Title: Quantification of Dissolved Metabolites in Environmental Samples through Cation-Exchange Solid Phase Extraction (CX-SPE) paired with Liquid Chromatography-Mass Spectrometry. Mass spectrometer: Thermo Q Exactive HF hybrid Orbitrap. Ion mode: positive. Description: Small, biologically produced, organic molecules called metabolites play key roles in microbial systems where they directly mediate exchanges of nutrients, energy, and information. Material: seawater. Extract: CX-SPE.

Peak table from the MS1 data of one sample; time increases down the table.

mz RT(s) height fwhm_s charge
536.166 241 2.3e4 20 -
216.124 241 2.1e4 11 -
119.126 241 1.7e4 12 -
695.145 241 1.7e4 29 -
161.096 242 1.9e4 26 -
194.129 242 1.6e4 22 -
101.035 243 2.5e4 13 -
164.107 243 2.4e4 53 -
159.999 243 1.7e4 8 -
281.150 243 1.6e4 11 -
182.081 243 1.6e4 11 -
95.050 244 1.6e4 9 -
227.262 244 1.5e4 7 -
154.123 244 1.5e4 7 -
503.124 245 6.0e4 61 -
140.118 245 2.3e4 99 -
233.915 245 2.2e4 14 -
167.118 245 1.9e4 15 -
227.259 245 1.8e4 6 -
105.034 245 1.7e4 11 -
257.151 246 7.8e4 40 -
236.082 246 3.3e4 68 -
161.005 246 3.2e4 10 -
143.118 246 2.5e4 4 -
369.102 246 2.0e4 7 -
100.051 246 1.9e4 21 -
181.033 246 1.3e4 8 -
86.097 247 4.3e4 35 -
141.102 247 1.8e4 7 -
302.139 247 1.8e4 16 -
89.060 247 1.8e4 34 -
439.211 247 1.3e4 8 -
165.139 248 2.0e4 6 -
174.113 248 1.8e4 18 -
434.039 248 1.7e4 5 -
354.337 248 1.5e4 12 -
398.994 248 1.5e4 8 -
170.027 249 1.7e4 13 -
196.097 249 1.7e4 9 -
318.300 250 2.5e4 25 -
172.097 250 2.4e4 98 -
149.014 250 1.9e4 24 -
382.201 250 1.9e4 44 -
371.229 250 1.8e4 30 -
304.176 250 1.6e4 7 -
106.066 250 1.5e4 12 -
383.134 250 1.4e4 8 -
126.078 251 2.9e4 18 -
150.078 251 2.5e4 21 -
445.667 251 2.4e4 68 -
179.118 251 2.3e4 53 -
226.108 251 2.0e4 22 -
208.097 251 1.7e4 27 -
261.160 252 2.1e4 10 -
216.066 252 1.7e4 9 -
504.124 252 1.6e4 8 -
613.246 253 2.6e4 29 -
220.169 253 1.5e4 6 -
406.204 254 2.1e4 26 -
164.093 254 1.8e4 10 -
212.165 254 1.7e4 10 -
371.327 254 1.7e4 10 -
505.121 255 2.9e4 38 -
202.108 255 2.1e4 48 -
150.091 255 2.0e4 15 -
717.127 255 1.9e4 15 -
369.102 255 1.8e4 6 -
524.216 255 1.7e4 10 -
244.118 255 1.7e4 11 -
168.066 255 1.6e4 12 -
94.053 255 1.5e4 7 -
166.080 256 2.2e4 32 -
452.322 256 1.8e4 45 -
242.285 256 1.7e4 18 -
140.959 256 1.5e4 12 -
144.081 256 1.4e4 6 -
340.123 257 2.3e4 17 -
421.233 257 2.0e4 18 -
406.057 257 1.9e4 10 -
234.185 258 1.7e4 6 -
401.207 258 1.7e4 7 -
370.186 258 1.7e4 17 -
384.978 258 1.6e4 8 -
255.207 258 1.6e4 6 -
110.080 258 1.6e4 25 -
329.171 258 1.5e4 6 -
230.118 258 1.5e4 8 -
256.264 260 2.0e4 11 -
198.112 260 1.7e4 25 -
316.321 260 1.6e4 9 -
181.033 260 1.5e4 13 -
115.087 261 9.7e4 33 -
157.170 261 1.9e4 28 -
176.118 261 1.7e4 6 -
146.118 261 1.5e4 6 -
289.249 261 1.5e4 4 -
371.229 261 1.4e4 13 -
268.155 262 2.2e4 35 -
358.163 262 1.9e4 59 -
328.202 262 1.8e4 11 -
164.136 262 1.8e4 18 -
138.969 262 1.5e4 9 -
194.129 263 1.7e4 8 -
663.454 265 1.9e4 54 -
398.994 265 1.8e4 9 -
135.067 265 1.4e4 18 -
155.082 266 2.3e4 84 -
410.374 266 2.0e4 21 -
167.118 266 1.9e4 13 -
416.021 266 1.8e4 8 -
422.203 266 1.7e4 16 -
182.191 266 1.7e4 20 -
150.055 266 1.5e4 9 -
209.013 266 1.5e4 9 -
211.294 267 2.6e4 48 -
399.972 267 2.5e4 111 -
148.097 267 2.0e4 13 -
164.093 267 2.0e4 11 -
226.211 267 2.0e4 17 -
210.185 267 1.9e4 7 -
410.184 267 1.9e4 30 -
308.197 267 1.8e4 25 -
148.112 268 2.8e4 136 -
436.343 268 2.1e4 21 -
106.066 268 1.7e4 4 -
185.129 268 1.5e4 8 -
474.145 269 3.0e4 29 -
126.078 269 2.9e4 19 -
120.056 269 2.8e4 28 -
411.261 269 2.6e4 107 -
230.118 269 2.3e4 10 -
178.986 269 2.3e4 68 -
131.082 269 2.0e4 68 -
108.045 269 2.0e4 5 -
163.123 269 1.9e4 16 -
398.265 269 1.5e4 11 -
251.985 269 1.5e4 9 -
467.147 269 2.2e4 58 -
464.993 269 1.8e4 9 -
225.123 269 1.7e4 6 -
113.084 269 1.7e4 10 -
316.176 269 1.7e4 21 -
85.040 270 3.7e4 16 -
144.928 270 3.3e4 64 -
536.165 270 2.4e4 18 -
196.170 270 2.1e4 9 -
261.121 270 1.8e4 27 -
82.066 270 1.7e4 25 -
240.142 270 1.7e4 21 -
204.124 270 1.6e4 7 -
358.234 270 1.6e4 8 -
217.089 270 1.6e4 10 -
657.256 270 1.5e4 5 -
78.956 271 2.4e4 40 -
406.204 271 2.1e4 27 -
143.118 271 2.1e4 59 -
134.097 271 1.9e4 14 -
224.092 271 1.7e4 7 -
124.112 271 1.6e4 13 -
281.150 271 1.5e4 7 -
150.092 272 1.9e4 18 -
209.013 272 1.7e4 6 -
152.071 273 3.0e4 67 -
164.136 273 2.3e4 34 -
717.127 273 1.7e4 10 -
261.160 273 1.7e4 22 -
179.064 274 2.6e4 25 -
115.123 274 2.2e4 90 -
95.050 274 2.0e4 23 -
141.114 274 2.0e4 95 -
212.164 274 1.6e4 11 -
140.959 274 1.6e4 10 -
136.076 275 2.2e4 93 -
151.033 275 2.0e4 37 -
227.256 276 1.9e4 13 -
352.047 276 1.5e4 9 -
244.118 276 1.4e4 14 -
228.215 276 1.3e4 8 -
212.901 277 2.3e4 49 -
149.014 277 2.1e4 17 -
132.056 277 1.8e4 8 -
140.143 277 1.5e4 10 -
149.060 278 1.9e4 26 -
100.087 279 2.1e4 27 -
344.228 279 2.0e4 18 -
105.070 279 1.7e4 7 -
73.066 279 1.6e4 13 -
292.036 280 9.6e4 117 -
405.135 280 3.3e4 30 -
283.165 280 2.4e4 8 -
161.096 280 2.2e4 11 -
216.124 280 1.9e4 61 -
216.067 280 1.8e4 20 -
406.057 280 1.7e4 12 -
421.049 280 1.6e4 9 -
111.081 280 1.5e4 9 -
112.040 281 1.9e4 11 -
275.278 282 3.6e4 301 -
340.123 282 2.4e4 15 -
288.144 282 2.3e4 54 -
89.060 282 2.0e4 25 -
82.053 282 1.9e4 24 -
136.971 282 1.9e4 31 -
135.102 282 1.8e4 8 -
193.159 282 1.4e4 11 -
383.133 282 1.4e4 11 -
384.157 283 3.4e4 34 -
410.183 283 2.2e4 7 -
245.079 283 1.9e4 13 -
167.118 283 1.9e4 7 -
109.102 284 2.4e4 161 -
151.092 284 1.8e4 11 -
141.102 285 1.9e4 31 -
130.061 285 1.8e4 9 -
131.082 285 1.6e4 12 -
131.163 285 3.2e4 211 -
227.252 285 2.4e4 12 -
164.093 285 1.9e4 21 -
616.223 285 1.6e4 19 -
282.030 286 6.2e4 271 -
398.125 286 3.3e4 48 -
194.129 286 2.2e4 55 -
550.709 286 2.1e4 23 -
209.129 286 2.0e4 67 -
251.223 286 1.8e4 9 -
381.110 286 1.6e4 8 -
261.160 287 2.2e4 40 -
294.134 287 1.9e4 25 -
96.058 287 1.9e4 58 -
416.215 287 1.8e4 8 -
134.118 288 4.1e4 27 -
67.030 288 2.2e4 87 -
177.114 288 2.1e4 48 -
217.107 288 2.1e4 74 -
146.118 288 2.1e4 8 -
121.076 288 2.0e4 48 -
280.170 288 1.6e4 12 -
126.077 289 2.4e4 7 -
318.301 289 2.4e4 133 -
210.185 289 2.1e4 19 -
240.142 289 2.1e4 7 -
101.108 289 2.0e4 51 -
354.051 289 1.6e4 8 -
234.185 290 2.3e4 56 -
410.184 290 2.1e4 4 -
493.327 291 2.0e4 48 -
152.118 291 2.0e4 10 -
84.058 291 1.7e4 10 -
370.234 291 1.6e4 8 -
106.053 292 8.5e4 486 -
257.151 292 7.9e4 43 -
246.243 292 4.6e4 406 -
339.264 292 3.0e4 138 -
371.327 292 2.0e4 9 -
163.087 293 2.5e4 47 -
111.081 293 1.8e4 8 -
391.190 293 1.8e4 5 -
224.092 293 1.7e4 20 -
308.197 293 1.7e4 21 -
198.113 294 2.0e4 35 -
142.050 294 1.9e4 20 -
191.129 294 1.7e4 5 -
581.124 295 6.5e4 18 -
568.128 295 3.3e4 22 -
394.234 295 3.1e4 76 -
105.034 295 1.7e4 9 -
485.181 296 5.7e4 24 -
140.071 296 5.6e4 23 -
531.145 298 3.5e4 22 -
700.098 298 3.0e4 14 -
335.029 298 3.0e4 23 -
591.403 298 2.3e4 9 -
388.197 298 2.2e4 19 -
523.070 299 3.2e4 21 -
377.063 299 2.9e4 19 -
572.631 299 2.8e4 16 -
145.986 299 2.7e4 8 -
297.192 299 2.4e4 25 -
212.901 299 2.4e4 19 -
258.243 299 2.2e4 47 -
255.207 299 2.0e4 47 -
127.125 299 1.9e4 17 -
136.971 299 1.8e4 13 -
137.082 299 1.7e4 8 -
79.042 299 3.4e4 191 -
424.599 299 3.2e4 17 -
475.297 299 3.1e4 142 -
247.166 299 2.9e4 158 -
397.398 299 2.3e4 11 -
344.228 299 1.8e4 6 -
241.003 299 1.8e4 17 -
149.014 299 1.6e4 10 -
489.011 300 5.2e4 19 -
382.110 300 2.8e4 18 -
439.211 300 2.0e4 27 -
152.107 300 1.7e4 10 -
107.086 300 1.7e4 6 -
144.077 301 5.3e4 32 -
277.199 301 4.3e4 205 -
316.176 301 2.8e4 30 -
227.249 301 2.5e4 26 -
256.264 301 2.4e4 47 -
150.091 301 2.4e4 17 -
452.322 301 2.3e4 22 -
154.086 301 2.2e4 9 -
616.123 301 2.2e4 6 -
85.051 301 2.0e4 14 -
352.321 301 1.8e4 16 -
230.118 301 1.8e4 6 -
410.374 301 1.7e4 11 -
487.655 302 4.7e4 14 -
146.081 302 3.1e4 58 -
226.108 302 2.7e4 75 -
252.138 302 2.4e4 14 -
302.139 302 2.1e4 15 -
178.986 302 1.9e4 51 -
245.096 302 1.8e4 26 -
119.086 302 1.6e4 9 -
212.164 302 1.4e4 8 -
192.945 303 6.7e4 19 -
262.144 303 3.9e4 62 -
421.234 303 2.7e4 63 -
289.176 303 2.2e4 25 -
573.988 303 2.0e4 13 -
445.666 303 2.0e4 6 -
354.337 303 1.9e4 12 -
388.254 303 1.8e4 24 -
370.186 303 1.8e4 13 -
151.062 303 1.5e4 9 -
410.184 304 1.7e4 6 -
678.997 305 8.1e4 24 -
246.134 305 2.8e4 71 -
164.107 305 2.1e4 17 -
288.144 305 2.1e4 19 -
240.123 305 1.9e4 9 -
145.986 305 1.9e4 32 -
244.118 305 1.9e4 29 -
323.175 306 2.9e4 12 -
179.118 306 2.6e4 56 -
312.041 306 2.5e4 13 -
345.181 306 2.5e4 81 -
420.006 306 2.5e4 19 -
170.081 306 2.4e4 22 -
358.234 306 2.3e4 39 -
113.060 306 2.1e4 17 -
354.051 306 2.1e4 6 -
242.285 306 1.7e4 10 -
196.097 306 1.6e4 7 -
620.943 306 1.6e4 8 -
412.993 306 1.5e4 8 -
127.062 306 1.5e4 8 -
148.994 307 4.2e4 19 -
277.922 307 3.4e4 14 -
240.142 307 2.3e4 17 -
181.113 307 2.2e4 18 -
61.062 307 2.1e4 59 -
137.065 307 1.9e4 14 -
105.034 307 1.6e4 7 -
615.121 308 8.4e4 19 -
181.102 308 5.9e4 17 -
123.941 308 3.3e4 19 -
320.058 308 3.2e4 15 -
211.293 308 2.7e4 19 -
171.077 308 2.6e4 82 -
314.180 308 2.6e4 101 -
371.229 308 2.5e4 34 -
161.096 308 2.2e4 18 -
530.645 308 2.0e4 6 -
371.327 308 2.0e4 6 -
220.169 308 1.9e4 16 -
493.327 308 1.9e4 11 -
250.942 308 1.7e4 8 -
82.066 308 1.6e4 13 -
416.373 308 1.4e4 5 -
404.078 309 4.8e4 17 -
134.090 309 2.8e4 17 -
227.184 309 2.7e4 206 -
189.066 309 2.3e4 32 -
167.118 309 2.3e4 30 -
136.076 309 2.1e4 11 -
218.211 309 2.0e4 39 -
134.097 309 1.8e4 8 -
245.113 309 1.6e4 6 -
164.093 309 1.4e4 8 -
185.129 310 1.5e4 7 -
166.086 311 7.8e4 14 -
120.081 311 7.5e4 14 -
182.118 311 2.1e4 25 -
182.081 311 1.7e4 21 -
115.123 312 2.2e4 40 -
369.101 312 2.1e4 12 -
151.092 312 4.4e4 20 -
154.050 312 1.8e4 9 -
127.125 313 3.2e4 14 -
436.343 313 2.2e4 31 -
149.060 313 1.8e4 22 -
302.139 313 1.6e4 8 -
251.985 313 1.4e4 8 -
410.375 314 2.5e4 18 -
155.082 314 2.4e4 29 -
